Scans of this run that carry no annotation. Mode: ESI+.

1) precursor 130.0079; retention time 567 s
97.0080 999
120.0238 326
78.9976 324
130.0079 86
102.0222 72
102.0131 67
88.9529 58
68.9527 51
106.9923 44
125.0023 41

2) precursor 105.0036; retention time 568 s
105.0037 999
86.9933 912
68.9828 630
68.9528 41

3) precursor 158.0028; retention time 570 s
125.0027 999
111.9687 717
106.9923 634
97.0081 166
129.9790 138
139.9632 117
78.9975 94
95.9739 72
70.9425 68
158.0030 64
88.9531 46
54.9476 40

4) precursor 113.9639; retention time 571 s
72.9378 999
91.0579 655
73.0474 434
90.9482 274
113.9641 187
96.0814 44

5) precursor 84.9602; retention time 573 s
84.9603 999
56.9655 410
71.9525 82
69.9975 73
52.0060 60

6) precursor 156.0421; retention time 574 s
156.0422 999
128.0195 452
74.0971 136
100.0249 112
130.0632 108
146.0301 99
82.0143 92
91.9487 88
113.9641 75
135.9455 67
110.0091 66
105.0037 66
90.9481 65
132.9595 64

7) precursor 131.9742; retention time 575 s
122.0195 999
99.0037 423
90.9038 227
104.0091 110
80.9933 101

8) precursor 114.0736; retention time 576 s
72.9378 999
91.0579 468
73.0474 396
90.9482 287

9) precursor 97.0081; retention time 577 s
97.0081 999
78.9976 337
60.9871 99
69.0455 98
55.9351 69

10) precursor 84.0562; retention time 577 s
84.0562 999
78.9634 48
69.8869 42
50.9354 41

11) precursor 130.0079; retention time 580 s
97.0081 999
78.9976 352
120.0239 346
130.0082 94
125.0027 67
102.0223 59
68.9527 59
102.0133 51
107.0014 49
84.0117 49
84.0449 42

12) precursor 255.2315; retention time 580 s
213.9226 999
231.9332 237
183.9125 169
236.9370 120
255.2311 110
169.9328 100
195.9120 61
95.0862 58
201.9220 48
81.0704 47
55.9351 46
69.0705 44

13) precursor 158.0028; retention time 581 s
125.0027 999
111.9687 823
106.9923 784
129.9791 206
97.0080 199
95.9739 142
139.9632 121
78.9976 115
70.9424 107
88.9528 68
54.9475 56
158.0030 50

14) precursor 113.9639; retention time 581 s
72.9378 999
91.0579 591
73.0475 413
90.9482 321
113.9641 185

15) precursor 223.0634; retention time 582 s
223.0636 999
204.9281 943
176.9719 247
207.0322 234
176.9802 197
154.8148 190
182.0874 171
89.9222 165
179.0136 161
58.0086 149

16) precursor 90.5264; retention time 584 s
56.9655 999
72.9378 546
73.0474 480
79.0185 207
70.0132 78
76.0966 48
61.9795 47
70.9501 46

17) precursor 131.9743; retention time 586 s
122.0195 999
99.0037 322
90.9036 132
104.0091 104
80.9931 86
79.9526 41

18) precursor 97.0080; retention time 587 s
97.0081 999
78.9977 349
60.9871 196
69.0453 70

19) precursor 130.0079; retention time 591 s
97.0081 999
78.9976 422
120.0238 373
102.0131 114
88.9529 109
130.0079 65
88.9907 51
102.0221 46

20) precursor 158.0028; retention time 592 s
125.0028 999
111.9687 935
106.9923 752
129.9790 224
97.0080 200
95.9738 143
78.9977 132
70.9425 121
139.9632 110
88.9529 51
54.9476 50
158.0029 48

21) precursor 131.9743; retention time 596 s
122.0195 999
99.0037 380
90.9038 163
80.9933 119
104.0090 75

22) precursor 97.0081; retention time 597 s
97.0080 999
78.9975 352
60.9872 175
69.0453 102
82.0164 47

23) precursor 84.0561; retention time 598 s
84.0562 999
56.0501 73
59.0095 27

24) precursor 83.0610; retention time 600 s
83.0610 999
55.0550 144
68.0137 51

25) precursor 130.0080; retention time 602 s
97.0081 999
78.9976 386
120.0240 364
88.9530 86
102.0224 61
107.0015 48
130.0079 47
95.9973 40

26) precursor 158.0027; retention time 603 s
125.0028 999
111.9688 832
106.9924 787
129.9792 221
97.0081 199
95.9740 177
139.9633 140
70.9425 134
78.9976 118
88.9529 80
54.9475 72
158.0031 62

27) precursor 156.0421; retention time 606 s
156.0422 999
128.0193 336
100.0246 100
91.9488 95
119.9432 85
110.0093 80
132.9585 75
135.9457 70
74.0970 65
90.9481 64
98.0036 59
152.1974 56
113.9642 54
55.9582 51

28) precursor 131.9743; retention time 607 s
122.0195 999
99.0037 440
90.9037 132
80.9933 69
97.0080 66
104.0093 58

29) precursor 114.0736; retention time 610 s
72.9378 999
91.0579 595
73.0475 489
90.9482 280

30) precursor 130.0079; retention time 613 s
97.0081 999
120.0238 378
78.9976 338
88.9530 107
130.0080 70
102.0223 60
125.9088 46
123.8485 44

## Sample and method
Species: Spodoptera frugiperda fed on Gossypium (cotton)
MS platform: Q Exactive
Preparation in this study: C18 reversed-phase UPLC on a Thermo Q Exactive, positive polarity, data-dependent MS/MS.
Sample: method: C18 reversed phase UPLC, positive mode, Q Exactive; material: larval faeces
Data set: Massive Cotton pos gutcontent faeces
